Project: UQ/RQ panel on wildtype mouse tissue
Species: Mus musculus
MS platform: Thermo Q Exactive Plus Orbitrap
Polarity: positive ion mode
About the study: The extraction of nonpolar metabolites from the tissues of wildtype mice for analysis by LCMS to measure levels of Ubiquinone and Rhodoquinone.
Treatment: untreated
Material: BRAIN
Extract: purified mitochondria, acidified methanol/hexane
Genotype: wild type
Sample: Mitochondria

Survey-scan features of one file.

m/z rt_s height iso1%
774.609 47 7.5e4 46
971.600 47 3.6e4 -
738.932 47 3.5e4 76
938.549 47 2.6e4 -
722.595 47 2.3e4 -
764.627 48 8.1e4 -
898.734 48 5.8e4 -
924.743 48 4.0e4 -
986.594 48 3.0e4 -
771.605 48 2.9e4 -
849.622 48 2.5e4 -
912.744 48 2.4e4 59
742.564 48 2.3e4 -
874.732 48 8.2e4 57
927.760 48 6.6e4 34
913.596 48 4.7e4 -
797.605 48 4.4e4 -
792.287 48 3.5e4 -
872.715 48 3.5e4 58
731.939 48 3.5e4 96
972.087 48 3.0e4 -
719.411 48 2.9e4 -
824.615 48 2.8e4 -
884.751 48 2.6e4 -
822.619 48 5.0e4 -
778.568 48 3.2e4 50
765.613 48 2.4e4 -
606.553 48 2.3e4 -
899.749 48 3.1e4 -
856.600 48 3.0e4 -
938.565 48 2.8e4 -
770.598 48 7.3e4 -
862.645 48 5.0e4 -
817.584 48 4.8e4 -
833.733 48 4.2e4 -
940.568 48 3.9e4 -
859.555 48 3.6e4 -
899.737 48 3.0e4 -
952.772 48 2.6e4 -
798.602 48 2.4e4 -
